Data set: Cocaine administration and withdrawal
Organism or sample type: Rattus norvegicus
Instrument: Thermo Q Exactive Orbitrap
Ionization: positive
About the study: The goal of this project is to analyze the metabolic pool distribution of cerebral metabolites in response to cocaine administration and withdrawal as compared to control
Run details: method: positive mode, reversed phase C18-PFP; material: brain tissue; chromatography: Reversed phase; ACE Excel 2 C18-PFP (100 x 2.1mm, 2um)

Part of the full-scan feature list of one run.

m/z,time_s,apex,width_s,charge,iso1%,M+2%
169.2,41,5.1e5,4,-,-,-
349.9,41,2.7e5,2,1,20,15
248.1,41,2.1e5,2,1,10,4
357.0,41,1.9e5,2,1,18,21
241.1,41,1.8e5,2,1,8,10
180.9,41,1.7e5,3,-,-,-
332.0,41,1.2e5,2,-,-,-
188.0,41,1.1e5,4,-,-,-
285.9,42,1.2e6,2,1,8,-
205.2,42,3.1e5,3,-,-,-
309.1,42,2.9e5,3,-,-,-
285.2,42,2.8e5,3,-,-,-
465.7,42,2.4e5,2,1,8,-
472.7,42,1.9e5,2,-,-,-
278.9,42,9.8e5,2,1,8,2
197.0,42,1.1e5,3,-,-,-
352.9,42,1.1e5,3,1,14,-
146.2,42,4.5e5,2,-,-,-
99.1,42,3.3e5,3,-,-,-
152.7,42,3.1e5,2,-,-,-
282.1,42,1.2e5,2,-,-,-
538.6,42,1.1e5,2,1,15,7
529.9,42,1.1e5,2,1,30,-
191.0,43,8.5e5,2,1,5,3
440.8,43,8.1e5,3,1,13,4
173.1,43,3.8e5,3,-,-,-
127.2,43,3.8e5,2,1,8,16
360.0,43,2.9e5,5,1,18,-
153.1,43,2.2e5,5,-,-,-
310.1,43,1.7e5,3,1,16,-
111.0,43,1.5e6,7,1,4,-
104.2,43,1.1e6,2,1,6,-
782.7,43,5.7e5,2,1,26,12
514.8,43,2.9e5,2,1,16,6
324.9,43,2.4e5,2,-,-,-
342.8,43,1.8e5,3,-,-,-
782.0,43,1.5e5,2,-,-,-
175.2,43,1.4e5,2,-,-,-
93.1,44,1.3e7,7,1,3,1
185.0,44,1.2e6,4,1,8,-
110.3,44,9.9e5,13,-,-,-
684.8,44,5.6e5,2,1,32,11
203.2,44,5.4e5,2,1,18,-
222.1,44,1.9e5,4,-,-,-
124.3,44,1.7e5,8,-,-,-
116.1,44,2.2e7,2,1,6,-
230.9,44,4.7e5,2,1,18,-
207.8,44,3.1e5,2,1,12,-
457.9,44,2.2e5,3,1,24,7
124.9,45,5.2e5,14,1,11,-
190.1,46,1.4e5,2,-,-,-
272.0,47,6.8e5,3,1,10,4
352.9,47,2.4e5,2,1,14,5
118.2,47,1.7e5,4,-,-,-
426.9,47,1.4e5,2,-,-,-
606.7,47,1.3e5,2,1,31,-
198.1,47,1.1e5,4,-,-,-
508.8,47,7.5e5,2,1,17,5
525.6,47,2.0e5,2,1,21,7
758.7,48,3.8e5,2,1,25,7
775.7,48,1.1e5,2,1,21,-
175.1,48,1.7e6,2,1,9,-
602.8,48,2.6e5,6,1,24,8
521.9,49,7.0e5,3,1,23,7
504.7,49,6.1e5,3,1,15,5
486.8,49,4.3e5,2,1,21,6
255.0,51,1.8e6,2,1,12,2
150.1,52,1.1e6,2,1,11,6
666.8,53,9.2e5,3,1,29,9
683.3,53,1.2e5,3,-,-,-
764.7,53,1.2e5,3,1,25,12
684.0,54,5.3e5,3,1,33,8
666.2,54,2.7e5,3,-,-,-
278.1,54,6.9e5,3,1,14,4
160.2,54,3.0e5,2,1,13,-
136.1,55,1.3e5,2,-,-,-
433.9,55,1.7e5,3,1,16,6
416.8,55,1.6e5,3,1,17,4
174.1,56,1.8e5,2,-,-,-
257.1,56,1.1e5,2,1,16,-
534.1,57,1.1e5,2,1,28,-
784.0,57,1.2e6,2,1,35,9
234.9,57,1.0e6,2,1,11,2
209.9,57,2.4e5,3,1,9,-
234.2,57,1.6e5,2,-,-,-
118.1,58,3.9e7,2,1,4,-
360.6,58,1.6e5,2,-,-,-
146.2,58,7.8e5,2,1,7,-
244.1,58,5.8e5,2,1,12,5
487.0,58,1.6e5,2,1,26,-
311.9,59,1.9e5,2,1,19,7
212.1,60,1.4e5,2,1,16,-
130.1,61,3.0e5,2,1,15,-
113.1,61,1.2e5,2,-,-,-
189.1,62,2.8e5,2,1,11,-
828.9,63,1.4e6,4,1,32,9
846.0,63,5.5e5,4,1,35,13
810.8,63,1.1e5,3,1,27,10
828.2,63,2.7e5,4,-,-,-
256.1,63,1.2e5,2,-,-,-
170.1,64,7.2e6,2,1,9,1
998.0,64,2.8e5,2,1,52,7
130.2,65,2.9e5,2,-,-,-
352.8,65,1.1e5,2,1,25,-
169.1,65,1.3e6,4,-,-,-
336.9,65,5.7e5,2,1,13,-
504.3,65,3.9e5,2,1,22,5
672.4,65,3.6e5,2,1,12,-
185.0,65,1.8e5,3,-,-,-
176.0,65,1.5e5,2,-,-,-
840.7,65,1.4e5,2,-,-,-
124.1,66,9.8e5,2,-,-,-
656.5,66,1.3e5,1,1,32,13
153.1,66,2.1e7,2,1,6,4
488.6,66,2.5e5,2,1,21,9
304.8,66,2.2e5,1,1,13,12
655.8,66,1.2e5,2,-,-,-
150.1,67,4.0e6,2,1,7,-
280.1,68,4.2e6,2,1,13,5
990.8,68,6.6e5,2,1,37,-
123.1,68,3.4e5,1,-,-,-
149.0,68,2.5e5,3,-,-,-
114.2,68,7.6e5,2,1,9,-
137.1,68,5.1e5,2,-,-,-
230.2,68,1.4e5,2,1,15,7
166.1,72,1.8e5,6,-,-,-
667.0,73,1.7e5,4,-,-,-
658.0,74,3.6e5,2,1,13,-
666.6,74,1.7e5,3,1,19,9
747.5,74,2.2e5,3,-,-,-
739.1,75,6.9e5,2,-,-,-
316.2,75,2.8e5,2,1,13,12
346.2,75,1.1e5,2,1,14,-
748.1,75,3.3e5,4,1,9,4
837.2,75,1.4e5,2,1,21,17
756.3,75,1.4e5,2,1,26,19
819.9,76,5.1e5,3,1,64,-
900.8,76,2.5e5,3,-,-,-
828.6,76,2.4e5,3,-,-,-
901.2,76,5.8e5,3,-,-,-
153.1,76,4.8e5,2,1,8,-
202.2,76,2.9e5,2,1,13,9
909.6,76,1.6e5,3,-,-,-
977.4,76,1.2e5,2,-,-,-
91.2,76,1.0e5,32,-,-,-
259.1,76,3.3e5,2,1,11,-
312.1,76,2.6e5,3,1,15,-
901.8,76,2.5e5,2,-,-,-
124.2,77,5.5e5,3,-,-,-
982.6,77,3.4e5,2,-,-,-
107.1,77,3.3e5,2,1,5,-
139.0,77,3.0e5,3,1,8,-
982.0,77,2.4e5,3,-,-,-
221.1,77,1.6e5,2,1,21,-
990.6,77,1.3e5,3,1,36,11
225.1,77,3.5e5,2,1,14,15
332.1,77,1.5e5,4,1,20,-
130.1,78,6.2e5,2,1,9,-
147.0,78,2.2e5,2,-,-,-
348.1,78,2.2e5,2,1,15,2
161.9,78,1.1e5,3,-,-,-
233.1,79,3.8e5,2,1,13,-
374.1,79,1.7e5,2,-,-,-
186.1,79,6.5e6,2,1,9,1
429.8,79,9.8e5,2,1,16,3
488.7,79,4.7e5,2,1,22,3
673.2,79,3.4e5,3,-,-,-
429.0,79,1.9e5,2,-,-,-
375.0,79,1.8e5,2,1,25,7
190.1,80,1.4e5,3,-,-,-
245.1,80,1.4e6,3,1,11,2
118.2,81,4.2e5,4,-,-,-
326.2,81,1.3e5,2,1,24,-
196.1,82,6.2e5,2,1,11,10
119.1,82,1.0e6,2,1,5,-
150.8,82,3.2e5,2,-,-,-
241.2,82,2.3e5,12,1,16,-
174.2,82,1.5e5,2,-,-,-
136.1,82,4.8e5,2,1,9,-
238.1,83,7.6e5,2,1,12,-
181.1,83,1.5e5,3,-,-,-
386.0,84,2.5e5,2,1,23,8
145.1,84,1.6e5,18,-,-,-
164.1,84,1.1e5,2,-,-,-
102.2,85,2.5e5,20,-,-,-
135.1,85,1.8e5,2,-,-,-
152.1,85,1.8e5,2,-,-,-
268.1,86,1.9e5,2,-,-,-
312.7,86,1.5e5,2,-,-,-
468.4,86,1.2e5,2,1,19,-
252.1,87,1.4e5,2,1,16,-
262.0,87,1.3e5,2,-,-,-
132.1,87,2.5e7,2,1,6,1
262.8,87,9.6e5,2,1,14,2
538.0,87,3.3e5,2,1,19,-
86.3,87,1.3e5,2,-,-,-
192.0,87,1.1e5,2,-,-,-
284.0,89,1.6e6,2,1,12,2
269.0,89,3.0e6,2,1,14,2
536.8,89,2.5e6,2,1,18,5
551.8,89,7.8e5,2,1,24,4
402.8,89,1.5e6,2,1,20,3
698.8,89,1.5e5,2,1,33,-
804.3,89,1.1e5,2,-,-,-
135.1,90,2.6e7,2,1,7,1
399.8,90,6.6e5,2,1,27,-
402.1,90,2.7e5,1,-,-,-
536.3,90,2.2e5,3,-,-,-
399.1,90,1.3e5,2,-,-,-
89.3,90,1.2e5,3,-,-,-
195.0,90,1.2e5,3,-,-,-
265.9,90,6.9e5,2,1,17,-
132.2,91,1.8e7,2,1,7,-
262.8,91,4.3e5,2,1,17,-
265.2,91,1.5e5,2,-,-,-
86.3,91,1.0e5,2,-,-,-
159.1,93,4.9e5,2,1,10,-
126.1,94,4.1e5,2,1,13,-
294.1,95,2.5e6,2,1,14,3
180.2,95,4.9e5,2,-,-,-
288.1,96,3.1e5,2,1,16,-
371.1,97,5.7e5,2,1,18,4
285.0,97,2.5e5,2,1,16,7
183.1,98,2.1e5,2,1,15,-
198.1,100,3.1e5,2,-,-,-
285.1,100,1.6e5,2,1,14,-
209.1,103,5.5e6,2,1,10,1
298.0,103,1.3e5,2,1,19,-
243.3,103,1.1e5,2,-,-,-
416.8,103,1.0e5,3,1,20,10
102.2,104,3.3e5,18,-,-,-
249.1,105,1.1e5,2,-,-,-
96.1,108,2.0e5,10,-,-,-
413.9,110,1.2e5,2,1,29,12
174.1,110,1.8e7,2,1,9,1
347.0,110,5.2e5,2,1,19,3
360.1,110,2.4e5,2,-,-,-
346.2,110,1.6e5,3,-,-,-
172.3,110,1.2e5,2,-,-,-
338.9,111,2.5e5,2,1,20,-
247.2,111,2.0e5,2,1,13,-
166.1,112,2.2e7,2,1,9,1
330.9,112,6.3e5,2,1,17,4
120.2,112,1.1e5,2,-,-,-
362.7,112,1.9e5,2,1,15,7
225.2,112,1.3e5,3,-,-,-
198.1,113,3.9e6,2,1,11,1
328.1,114,1.3e6,3,1,18,-
360.2,114,1.7e5,2,-,-,-
428.7,115,2.6e5,2,1,15,-
551.0,115,1.1e5,2,1,25,-
257.1,115,1.1e5,2,-,-,-
269.1,117,6.8e5,2,1,13,7
519.9,117,6.1e5,2,1,24,6
196.0,117,3.3e5,3,1,14,-
212.1,117,1.1e5,3,-,-,-
133.1,118,1.5e5,2,-,-,-
150.0,118,1.5e5,2,-,-,-
594.1,120,1.1e5,2,1,30,7
220.1,120,3.9e6,2,1,9,2
438.7,120,2.4e5,2,1,23,3
460.9,120,1.6e5,2,1,20,13
384.2,121,1.6e5,2,-,-,-
576.8,121,1.2e5,2,-,-,-
519.9,121,1.2e5,2,1,18,12
357.4,121,2.3e5,2,-,-,-
358.0,122,3.0e6,2,1,16,3
374.9,122,1.4e6,2,1,16,4
714.9,122,1.1e6,2,1,37,11
374.2,122,2.4e5,2,-,-,-
714.3,122,2.3e5,2,-,-,-
316.3,122,1.6e5,2,1,18,-
342.0,123,1.2e5,2,1,20,8
189.2,123,1.2e5,2,1,16,-
96.1,124,2.3e5,12,-,-,-
418.0,124,1.1e5,3,1,44,26
403.1,127,1.2e5,2,1,22,9
357.9,127,2.5e5,2,1,19,-
162.1,127,2.1e5,2,-,-,-
95.7,128,1.5e5,12,-,-,-
316.1,128,1.9e5,2,1,17,-
367.1,130,7.0e5,2,1,23,4
210.1,131,1.4e7,2,1,12,2
419.0,131,5.1e5,2,1,29,-
418.2,131,1.9e5,2,-,-,-
413.9,131,5.6e5,2,1,26,-
413.2,132,1.3e5,2,-,-,-
205.1,132,2.6e7,2,1,11,1
408.8,132,1.5e6,2,1,26,4
188.2,132,1.8e5,2,-,-,-
816.8,132,1.2e5,1,-,-,-
431.0,132,1.0e5,3,1,32,9
288.2,133,1.8e5,2,1,15,-
256.1,133,2.4e5,2,1,12,-
464.9,136,3.1e5,2,-,-,-
696.7,136,1.0e5,1,1,26,-
316.3,136,1.3e5,2,1,19,-
130.2,140,2.3e6,2,1,10,-
145.2,142,1.1e5,19,-,-,-
146.1,142,1.4e5,3,-,-,-
114.2,146,4.1e5,3,1,12,-
300.1,146,3.7e5,2,1,15,-
596.3,148,1.3e5,3,1,23,-
435.8,149,1.2e5,2,-,-,-
469.6,149,4.1e5,2,-,-,-
227.2,150,4.0e5,18,1,16,-
703.7,150,1.9e5,2,1,25,-
197.1,150,6.5e5,2,-,-,-
198.1,150,2.3e5,2,-,-,-
416.1,151,3.4e5,3,1,36,13
365.8,151,1.2e5,2,-,-,-
169.2,152,7.5e6,2,-,-,-
186.0,152,2.2e6,2,-,-,-
170.2,152,1.9e6,3,1,13,-
187.0,152,6.2e5,2,1,16,-
359.0,152,4.3e5,2,-,-,-
336.1,152,3.8e5,4,-,-,-
337.9,152,3.7e5,2,1,27,-
360.0,152,2.4e5,2,1,37,26
191.1,152,2.2e5,2,1,22,-
447.3,152,1.7e5,2,1,24,-
364.0,152,1.7e5,2,-,-,-
357.9,152,1.5e5,1,-,-,-
432.6,152,1.1e5,1,-,-,-
168.2,152,1.4e6,2,-,-,-
336.8,152,9.3e5,3,-,-,-
352.9,153,9.0e5,2,1,24,-
351.7,153,3.1e5,2,-,-,-
573.8,153,2.1e5,2,-,-,-
574.9,153,1.6e5,2,1,27,-
572.8,153,1.3e5,2,-,-,-
390.8,153,2.5e5,2,1,21,-
352.2,153,2.3e5,4,-,-,-
261.2,153,1.2e5,2,1,16,-
185.1,154,6.4e6,3,-,-,-
368.8,154,2.7e6,2,1,20,4
201.9,154,1.2e6,2,1,11,-
385.5,154,3.6e5,2,1,10,-
207.1,154,1.5e5,3,-,-,-
368.1,154,7.6e5,3,-,-,-
201.4,154,3.3e5,3,-,-,-
606.0,154,1.4e5,2,1,54,24
195.9,156,1.8e5,6,-,-,-
567.0,157,1.6e5,2,-,-,-
190.1,157,1.4e5,6,1,23,16
401.8,157,1.1e5,3,-,-,-
235.2,157,5.8e5,2,1,15,4
344.1,158,4.6e5,2,1,16,5
569.1,158,1.5e5,2,1,18,-
627.7,159,1.2e5,2,-,-,-
563.9,160,1.1e5,2,-,-,-
95.8,161,2.0e5,8,-,-,-
302.2,161,1.8e5,2,1,21,-
449.8,161,1.9e5,2,1,32,-
364.0,161,9.6e5,3,1,13,4
398.0,161,1.5e5,2,-,-,-
154.2,161,1.0e5,2,-,-,-
200.1,162,3.6e7,2,1,10,-
202.1,162,1.1e7,2,1,10,1
362.0,162,2.7e6,3,1,19,-
398.7,162,1.0e6,2,1,28,-
400.8,162,5.2e5,2,1,40,23
347.9,162,1.1e5,3,1,32,-
350.9,163,1.0e5,3,-,-,-
699.0,163,2.7e5,2,-,-,-
874.7,163,2.6e5,2,1,53,-
559.4,163,1.6e5,2,-,-,-
656.6,164,1.4e6,2,-,-,-
656.0,164,1.7e5,2,-,-,-
525.5,164,6.5e5,2,-,-,-
502.9,164,2.6e5,2,1,14,4
669.8,164,1.4e5,3,1,43,-
245.1,165,1.9e5,2,1,19,9
238.2,165,1.0e5,2,1,27,-
539.1,166,4.3e5,2,1,26,6
149.1,166,1.4e5,8,-,-,-
739.9,167,3.9e5,3,-,-,-
592.2,167,2.9e5,3,-,-,-
388.2,168,4.6e5,2,1,21,4
970.2,168,3.3e5,3,-,-,-
808.6,168,2.3e5,3,1,10,-
166.1,169,2.9e5,9,-,-,-
510.0,169,2.5e5,4,1,8,6
679.4,169,1.1e5,3,1,46,-
377.2,170,3.9e6,2,1,20,3
752.6,170,2.3e5,3,1,33,7
797.2,170,1.1e5,3,-,-,-
634.9,170,1.7e5,4,1,20,11
132.2,170,1.5e5,114,-,-,-
789.4,172,2.5e5,4,-,-,-
236.0,172,2.4e5,2,1,16,-
822.4,172,2.0e5,3,1,30,-
658.1,172,1.9e5,2,-,-,-
592.5,172,8.0e5,2,-,-,-
506.4,172,1.8e5,2,1,19,-
474.1,172,1.2e5,2,-,-,-
793.1,172,1.1e5,3,1,12,-
972.9,173,4.3e5,4,1,13,-
811.0,173,2.7e5,4,-,-,-
375.2,174,1.2e5,2,1,30,-
